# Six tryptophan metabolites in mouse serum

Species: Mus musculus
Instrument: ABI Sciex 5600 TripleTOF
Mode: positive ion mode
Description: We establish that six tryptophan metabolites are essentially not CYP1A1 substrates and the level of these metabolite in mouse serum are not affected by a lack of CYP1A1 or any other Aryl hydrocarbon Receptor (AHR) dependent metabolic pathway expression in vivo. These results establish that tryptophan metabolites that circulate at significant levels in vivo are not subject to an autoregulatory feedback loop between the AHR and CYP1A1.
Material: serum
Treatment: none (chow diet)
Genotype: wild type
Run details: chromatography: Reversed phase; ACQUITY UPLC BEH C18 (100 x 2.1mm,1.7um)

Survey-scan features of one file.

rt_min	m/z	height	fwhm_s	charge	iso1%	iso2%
0.22	400.7566	1.6e2	26	-	-	-
0.22	111.9674	6.3e1	18	-	-	-
0.22	310.2050	3.9e1	23	-	-	-
0.26	263.9029	1.4e2	16	-	-	-
0.26	355.1096	9.3e1	13	-	-	-
0.26	171.0991	7.5e1	26	-	-	-
0.30	142.9897	5.7e1	34	-	-	-
0.39	428.8774	1.2e2	16	-	-	-
0.39	131.9689	1.1e2	39	-	-	-
0.39	273.1676	7.8e1	34	-	-	-
0.39	175.9760	7.6e1	16	-	-	-
0.39	331.2104	5.5e1	34	-	-	-
0.39	141.9827	4.5e1	13	-	-	-
0.39	121.0277	3.7e1	23	-	-	-
0.43	392.8173	1.1e2	31	-	-	-
0.43	330.8452	1.0e2	16	-	-	-
0.43	217.1053	9.9e1	28	-	-	-
0.43	340.8360	9.5e1	10	-	-	-
0.43	273.8931	8.5e1	31	-	-	-
0.43	115.9381	7.2e1	28	-	-	-
0.43	313.8787	6.8e1	28	-	-	-
0.43	226.9545	6.6e1	34	-	-	-
0.43	62.8654	6.6e1	23	-	-	-
0.43	123.0435	6.1e1	26	-	-	-
0.43	286.8291	5.9e1	23	-	-	-
0.43	171.1485	5.5e1	18	-	-	-
0.43	74.9522	5.2e1	21	-	-	-
0.43	144.0653	3.9e1	16	-	-	-
0.48	249.1849	1.3e2	31	-	-	-
0.48	235.1708	6.5e1	26	-	-	-
0.48	141.9362	5.6e1	28	-	-	-
0.52	213.9229	1.1e2	28	-	-	-
0.52	272.8811	8.4e1	39	-	-	-
0.52	291.8591	8.0e1	34	-	-	-
0.56	75.0436	5.0e1	34	-	-	-
0.56	400.1692	4.5e1	26	-	-	-
0.56	53.9392	4.4e1	18	-	-	-
0.61	279.0934	1.5e2	23	-	-	-
0.61	358.0663	7.8e1	18	-	-	-
0.61	373.2198	6.1e1	16	-	-	-
0.61	113.9408	4.2e1	18	-	-	-
0.61	150.9303	3.9e1	28	-	-	-
0.61	271.8026	3.7e1	16	-	-	-
0.65	310.8476	1.6e2	16	-	-	-
0.65	285.8796	1.2e2	18	-	-	-
0.65	332.0956	8.9e1	23	-	-	-
0.65	156.0428	7.7e1	23	-	-	-
0.65	160.9646	6.8e1	21	-	-	-
0.65	313.8017	6.8e1	16	-	-	-
0.65	343.8420	6.5e1	18	-	-	-
0.65	425.7951	6.3e1	18	-	-	-
0.65	185.1147	5.9e1	26	-	-	-
0.65	136.0740	3.7e1	28	-	-	-
0.69	336.1310	7.7e1	26	-	-	-
0.69	253.9104	4.8e1	26	-	-	-
0.69	298.2371	4.2e1	18	-	-	-
0.74	216.0999	9.3e1	8	-	-	-
0.74	183.0739	6.8e1	13	-	-	-
0.74	148.9768	4.9e1	28	-	-	-
0.78	194.1172	4.1e2	10	-	-	-
0.78	60.0441	5.5e1	18	-	-	-
0.78	184.0575	4.9e1	18	-	-	-
0.82	122.9636	5.3e2	8	-	-	-
0.82	55.0079	1.6e2	28	-	-	-
0.82	287.8900	9.9e1	16	-	-	-
0.87	146.1648	1.4e3	10	-	-	-
1.04	169.9856	1.8e3	8	-	-	-
1.08	116.0697	2.7e3	16	-	-	-
1.08	148.0030	1.1e3	8	-	-	-
1.17	97.0284	1.6e3	10	-	-	-
1.17	314.0869	1.3e3	13	-	-	-
1.21	130.0863	1.9e3	10	-	-	-
1.21	211.0688	1.0e3	13	-	-	-
1.21	55.0536	3.0e2	13	-	-	-
1.25	330.0745	2.4e3	10	-	-	-
1.25	472.9862	1.2e3	13	-	-	-
1.25	61.0102	1.1e3	8	-	-	-
1.25	405.0279	1.0e3	21	-	-	-
1.25	62.9898	9.1e2	10	-	-	-
1.25	439.0425	8.7e2	18	-	-	-
1.25	258.9793	6.3e2	16	-	-	-
1.30	245.0765	2.3e3	18	-	-	-
1.30	666.0711	1.2e3	10	-	-	-
1.30	98.9836	5.5e2	28	-	-	-
1.34	147.0443	1.4e3	8	-	-	-
1.34	384.1248	1.1e3	16	-	-	-
1.34	323.0057	6.0e2	21	-	-	-
1.34	316.9394	5.2e2	16	-	-	-
1.38	399.0335	1.9e3	8	-	-	-
1.38	371.0427	1.1e3	18	-	-	-
1.38	465.0447	4.3e2	18	-	-	-
1.43	135.0025	7.3e2	18	-	-	-
1.43	414.0501	7.0e2	26	-	-	-
1.43	101.0027	6.3e2	21	-	-	-
1.43	374.0993	5.5e2	16	-	-	-
1.43	366.1105	4.2e2	10	-	-	-
1.47	270.9650	7.7e2	16	-	-	-
1.47	453.0257	5.4e2	16	-	-	-
1.47	327.0224	2.6e2	13	-	-	-
1.47	127.0389	2.5e2	26	-	-	-
1.51	113.9630	6.1e2	31	-	-	-
1.51	332.9605	4.2e2	13	-	-	-
1.56	324.0148	1.2e3	26	-	-	-
1.56	294.0025	6.6e2	16	-	-	-
1.56	356.9491	5.6e2	10	-	-	-
1.56	441.1116	4.6e2	18	-	-	-
1.56	133.9660	2.7e2	10	-	-	-
1.60	205.9868	1.8e3	13	-	-	-
1.60	234.9891	1.3e3	13	-	-	-
1.60	426.0103	1.2e3	23	-	-	-
1.60	427.0150	8.8e2	28	-	-	-
1.60	291.9884	8.4e2	18	-	-	-
1.60	177.9921	6.5e2	16	-	-	-
1.64	437.9729	2.4e3	13	-	-	-
1.64	382.0203	1.2e3	31	1	22	-
1.64	373.0992	1.1e3	47	-	-	-
1.69	334.0452	2.6e3	16	-	-	-
1.69	262.1284	2.4e3	16	-	-	-
1.69	486.1161	1.9e3	13	-	-	-
1.69	361.0006	7.8e2	26	-	-	-
1.69	287.9807	7.0e2	18	-	-	-
1.69	139.0020	5.5e2	16	-	-	-
1.69	129.0182	4.4e2	18	-	-	-
1.73	258.1113	7.5e2	21	-	-	-
1.73	180.0998	6.3e2	10	-	-	-
1.73	689.0564	3.7e2	13	-	-	-
1.77	241.1551	2.6e3	13	-	-	-
1.77	353.0177	2.2e3	8	-	-	-
1.77	428.0807	2.1e3	16	1	18	-
1.77	319.9832	1.3e3	10	-	-	-
1.77	213.1235	1.2e3	10	-	-	-
1.77	352.0089	9.3e2	13	-	-	-
1.77	348.0714	7.4e2	34	-	-	-
1.77	272.9675	6.9e2	13	-	-	-
1.77	162.0765	5.0e2	28	-	-	-
1.77	457.0880	2.6e2	18	-	-	-
1.81	275.0081	2.0e3	16	-	-	-
1.81	326.0884	1.9e3	8	-	-	-
1.81	495.1395	6.9e2	13	-	-	-
1.86	152.0563	2.6e3	13	-	-	-
1.86	231.0837	2.0e3	10	-	-	-
1.86	251.0640	1.1e3	18	-	-	-
1.90	307.0453	2.6e3	13	-	-	-
1.90	408.1488	2.1e3	10	-	-	-
1.90	127.0375	4.8e2	18	-	-	-
1.90	313.0850	3.0e2	21	-	-	-
1.94	428.0794	1.9e3	10	-	-	-
1.94	408.0942	1.6e3	10	-	-	-
1.94	69.0695	1.4e3	16	-	-	-
1.94	217.9878	1.0e3	8	-	-	-
1.94	420.1547	4.5e2	13	-	-	-
1.94	140.0681	3.4e2	23	-	-	-
1.94	135.4483	3.0e2	16	-	-	-
1.99	154.0839	2.0e3	18	-	-	-
1.99	641.1554	1.8e3	10	-	-	-
1.99	374.0689	1.1e3	16	-	-	-
1.99	149.0189	7.4e2	16	-	-	-
1.99	204.9798	7.0e2	10	-	-	-
1.99	415.0879	6.3e2	13	-	-	-
1.99	185.0430	5.3e2	21	-	-	-
1.99	322.9991	3.4e2	13	-	-	-
1.99	302.1347	2.9e2	13	-	-	-
1.99	85.8318	2.8e2	18	-	-	-
1.99	200.0005	2.2e2	13	-	-	-
2.03	447.2054	8.4e2	13	-	-	-
2.03	427.0965	6.9e2	18	-	-	-
2.03	437.0670	6.6e2	13	-	-	-
2.03	329.1421	5.8e2	13	-	-	-
2.03	445.1848	4.8e2	18	-	-	-
2.03	313.1469	4.8e2	28	-	-	-
2.03	421.1615	4.8e2	13	-	-	-
2.07	176.0670	1.4e3	16	-	-	-
2.07	199.0850	1.1e3	8	-	-	-
2.07	339.1771	1.1e3	13	-	-	-
2.07	221.0922	9.9e2	10	-	-	-
2.07	448.2102	8.7e2	10	-	-	-
2.07	86.0605	5.4e2	13	-	-	-
2.07	88.8007	2.2e2	13	-	-	-
2.12	167.4172	7.0e2	18	-	-	-
2.12	203.9724	4.7e2	16	-	-	-
2.12	159.0671	4.2e2	18	-	-	-
2.12	115.0093	3.3e2	16	-	-	-
2.16	384.1765	1.6e3	16	-	-	-
2.16	271.0948	6.4e2	10	-	-	-
2.16	114.9701	1.8e2	18	-	-	-
2.20	222.4297	3.8e2	13	-	-	-
2.20	270.9678	3.3e2	10	-	-	-
2.20	215.9716	2.7e2	13	-	-	-
2.25	141.9582	1.1e3	47	1	11	16
2.25	335.1257	3.5e2	41	-	-	-
2.25	282.9960	2.3e2	13	-	-	-
2.29	280.9948	3.7e2	16	-	-	-
2.29	203.0802	3.0e2	10	-	-	-
2.29	341.0964	2.2e2	21	-	-	-
2.29	305.9667	2.1e2	23	-	-	-
2.29	635.1397	2.0e2	39	-	-	-
2.29	142.9384	1.9e2	36	-	-	-
2.29	113.1069	1.8e2	78	-	-	-
2.29	98.9835	1.6e2	28	-	-	-
2.29	154.9666	1.4e2	34	-	-	-
2.29	212.0932	1.2e2	13	-	-	-
2.33	355.0699	9.0e2	34	-	-	-
2.33	97.9684	3.7e2	39	-	-	-
2.33	309.2052	3.0e2	18	-	-	-
2.33	202.9508	2.3e2	13	-	-	-
2.33	445.1189	2.0e2	34	-	-	-
2.33	205.0876	1.3e2	13	-	-	-
2.38	204.1227	6.2e2	16	-	-	-
2.38	79.0208	3.2e2	39	-	-	-
2.38	204.9772	2.0e2	23	-	-	-
2.38	394.0826	1.6e2	13	-	-	-
2.38	133.9271	1.2e2	80	-	-	-
2.38	145.0494	1.2e2	16	-	-	-
2.42	308.0900	1.4e3	16	1	19	-
2.42	316.1372	1.4e3	10	-	-	-
2.42	340.1591	1.4e3	16	-	-	-
2.42	461.1785	1.3e3	10	-	-	-
2.42	308.0686	1.0e3	10	-	-	-
2.42	194.1176	7.1e2	18	-	-	-
2.42	329.0474	6.0e2	8	-	-	-
2.42	182.0792	5.6e2	13	-	-	-
2.42	333.0844	3.2e2	21	-	-	-
2.42	321.1459	2.4e2	23	-	-	-
2.42	393.0844	2.1e2	26	-	-	-
2.42	308.1339	2.1e2	18	-	-	-
2.42	59.0489	1.5e2	41	-	-	-
2.42	424.1423	9.8e1	16	-	-	-
2.42	71.9294	9.0e1	36	-	-	-
2.46	367.1506	2.4e3	13	-	-	-
2.46	641.1541	2.0e3	13	1	34	14
2.46	262.0138	9.9e2	10	-	-	-
2.46	613.1589	9.0e2	16	1	25	-
2.46	401.6155	6.1e2	10	-	-	-
2.46	326.5886	6.0e2	13	-	-	-
2.46	652.1706	5.4e2	10	-	-	-
2.46	113.9630	4.8e2	75	-	-	-
2.46	149.0195	4.6e2	13	-	-	-
2.46	313.0839	4.5e2	10	-	-	-
2.46	484.1166	4.1e2	23	-	-	-
2.46	191.0819	2.5e2	13	-	-	-
2.46	338.0298	2.5e2	13	-	-	-
2.46	301.1393	2.5e2	26	-	-	-
2.46	233.9829	2.4e2	36	-	-	-
2.46	155.0019	1.8e2	10	-	-	-
2.46	283.1318	1.7e2	18	-	-	-
2.46	348.0424	1.3e2	18	-	-	-
2.46	334.0449	9.8e1	23	-	-	-
2.46	128.9506	9.2e1	34	-	-	-
2.51	275.1103	7.5e2	10	-	-	-
2.51	398.0678	6.0e2	16	-	-	-
2.51	351.1817	5.7e2	10	-	-	-
2.51	144.0652	4.4e2	10	-	-	-
2.51	338.0888	3.7e2	16	-	-	-
2.51	663.1374	3.7e2	13	-	-	-
2.51	389.1313	3.3e2	13	-	-	-
2.51	188.0820	2.9e2	13	-	-	-
2.51	159.0680	2.4e2	10	-	-	-
2.51	279.0937	1.5e2	23	-	-	-
2.51	163.0752	1.3e2	23	-	-	-
2.51	332.0718	1.2e2	18	-	-	-
2.55	655.1695	2.2e3	13	1	29	14
2.55	203.9718	6.4e2	10	-	-	-
2.55	527.1120	3.3e2	10	-	-	-
2.55	477.1069	3.1e2	8	-	-	-
2.55	677.1526	3.0e2	10	-	-	-
2.55	321.0837	2.9e2	23	-	-	-
2.55	289.0902	2.2e2	13	-	-	-
2.55	320.0182	2.0e2	16	-	-	-
2.55	249.1860	2.0e2	21	-	-	-
2.55	323.0028	1.9e2	18	-	-	-
2.55	161.0960	1.5e2	36	-	-	-
2.55	330.0743	1.4e2	26	-	-	-
2.59	173.0783	2.1e3	10	-	-	-
2.59	381.0843	1.5e3	8	-	-	-
2.59	328.0887	8.7e2	13	-	-	-
2.59	281.0741	5.6e2	10	-	-	-
2.59	499.1159	3.3e2	18	-	-	-
2.59	353.1333	9.0e1	21	-	-	-
2.64	243.0843	1.6e3	18	1	15	-
2.64	310.1770	6.1e2	13	-	-	-
2.64	422.1636	4.5e2	10	-	-	-
2.64	167.0700	3.5e2	13	-	-	-
2.64	171.0640	1.8e2	26	-	-	-
2.64	157.0844	1.1e2	21	-	-	-
2.68	413.1244	1.6e3	13	-	-	-
2.68	211.0577	8.5e2	10	-	-	-
2.68	267.1327	3.3e2	16	-	-	-
2.68	396.0928	2.6e2	23	-	-	-
2.68	392.2883	1.9e2	52	-	-	-
2.68	55.0079	1.6e2	60	-	-	-
2.72	158.9610	8.7e2	57	-	-	-
2.72	185.0799	4.3e2	13	-	-	-
2.72	186.9583	1.5e2	23	-	-	-
2.72	190.1082	1.2e2	26	-	-	-
2.76	279.1015	2.6e3	8	-	-	-
2.81	212.0894	3.5e2	10	-	-	-
2.81	568.1358	2.5e2	18	-	-	-
2.81	337.1624	2.1e2	21	-	-	-
2.81	210.9250	1.4e2	21	-	-	-
2.81	139.9634	9.0e1	28	-	-	-
2.85	107.0484	2.2e3	10	-	-	-
2.89	303.0717	7.8e2	16	-	-	-
2.89	413.2658	4.4e2	28	-	-	-
2.89	374.0994	4.1e2	67	-	-	-
2.89	123.0544	3.2e2	21	-	-	-
2.89	357.0651	2.7e2	26	-	-	-
2.89	162.1124	2.1e2	39	-	-	-
2.89	428.0881	2.0e2	23	-	-	-
2.89	72.9366	1.9e2	88	-	-	-
2.89	82.9965	1.1e2	62	-	-	-
2.94	380.1483	2.3e3	10	-	-	-
2.94	373.1609	1.8e3	8	-	-	-
2.94	391.2831	1.4e3	10	-	-	-
2.94	130.9658	8.8e2	57	-	-	-
2.94	350.1229	7.1e2	8	-	-	-
2.94	375.0964	6.4e2	13	-	-	-
2.94	140.0670	5.2e2	16	-	-	-
2.94	172.0961	4.8e2	8	-	-	-
2.94	190.9323	2.0e2	18	-	-	-
3.02	412.1285	7.5e2	10	-	-	-
3.02	335.1245	6.6e2	16	-	-	-
3.02	53.0132	6.0e2	13	-	-	-
3.02	313.1393	3.6e2	34	-	-	-
3.07	505.1021	1.1e3	18	-	-	-
3.07	568.2163	2.6e2	13	-	-	-
3.07	183.0629	2.3e2	13	-	-	-
3.07	199.0976	2.3e2	10	-	-	-
3.07	255.0590	1.8e2	21	-	-	-
3.07	655.1677	1.7e2	21	-	-	-
3.07	407.2297	1.3e2	10	-	-	-
3.11	185.0796	2.3e3	13	-	-	-
3.11	149.0590	8.9e2	10	-	-	-
3.15	229.9878	5.4e2	13	-	-	-
3.15	322.1476	1.7e2	16	-	-	-
3.15	223.0584	1.5e2	18	-	-	-
3.15	130.0492	1.2e2	31	-	-	-
3.20	178.0895	4.0e2	8	-	-	-
3.20	301.1171	2.6e2	18	-	-	-
3.20	180.0621	2.3e2	16	-	-	-
3.20	193.9208	1.7e2	18	-	-	-
3.20	143.9586	1.6e2	41	-	-	-
3.20	303.1056	1.5e2	18	-	-	-
3.20	158.0812	1.4e2	16	-	-	-
3.20	153.0534	8.1e1	13	-	-	-
3.20	363.0764	6.6e1	13	-	-	-
3.24	279.1341	1.8e3	10	1	19	-
3.24	130.0860	1.1e3	8	-	-	-
3.24	155.0701	1.0e3	10	1	12	-
3.24	102.0908	1.9e2	13	-	-	-
3.24	357.0697	1.3e2	31	-	-	-
3.24	123.0542	7.2e1	21	-	-	-
3.28	337.0893	6.4e2	8	-	-	-
3.28	232.9067	1.0e2	16	-	-	-
3.28	245.0793	9.8e1	18	-	-	-
3.28	270.9658	9.4e1	10	-	-	-
3.28	55.0119	9.2e1	18	-	-	-
3.28	142.9609	8.1e1	13	-	-	-
3.33	390.0769	4.0e2	16	-	-	-
3.33	177.9486	1.8e2	21	-	-	-
3.33	115.9632	1.4e2	18	-	-	-
3.33	98.9605	6.9e1	52	-	-	-
3.37	330.0823	1.2e3	10	-	-	-
3.37	55.9339	1.5e2	88	-	-	-
3.37	59.0488	1.1e2	34	-	-	-
3.37	83.9969	6.7e1	18	-	-	-
3.41	173.0803	4.1e2	13	-	-	-
3.41	427.1004	2.7e2	21	-	-	-
3.41	114.9705	1.9e2	26	-	-	-
3.41	210.9232	1.7e2	39	-	-	-
3.41	163.0750	1.3e2	34	-	-	-
3.41	202.9508	1.0e2	23	-	-	-
3.41	182.9620	7.9e1	26	-	-	-
3.46	412.1721	1.6e3	16	-	-	-
3.46	221.0915	6.9e2	13	-	-	-
3.46	236.5824	3.0e2	16	-	-	-
3.46	234.9474	2.6e2	26	-	-	-
3.46	89.9395	2.5e2	34	-	-	-
3.46	233.9817	2.2e2	52	-	-	-
3.46	323.0009	2.2e2	18	-	-	-
3.46	285.0048	1.4e2	13	-	-	-
3.46	122.0957	1.3e2	67	-	-	-
3.50	173.1286	6.1e2	13	-	-	-
3.50	306.9850	5.3e2	8	-	-	-
3.50	140.0676	4.8e2	21	-	-	-
3.50	139.0751	4.5e2	18	-	-	-
3.50	376.1707	4.2e2	10	-	-	-
3.50	164.9198	3.2e2	57	-	-	-
3.50	204.0565	2.9e2	21	-	-	-
3.50	203.0931	2.9e2	10	-	-	-
3.50	484.1098	1.9e2	13	-	-	-
3.50	149.0233	1.8e2	34	-	-	-
3.50	262.8879	1.4e2	28	-	-	-
3.58	160.0759	8.0e2	10	-	-	-
3.58	171.0642	4.1e2	13	-	-	-
3.63	157.0833	5.1e2	16	-	-	-
3.63	206.0455	4.6e2	13	-	-	-
3.63	393.0866	3.6e2	13	-	-	-
3.63	247.1279	2.9e2	18	-	-	-
3.63	128.9503	1.7e2	60	-	-	-
3.63	131.9666	1.6e2	26	-	-	-
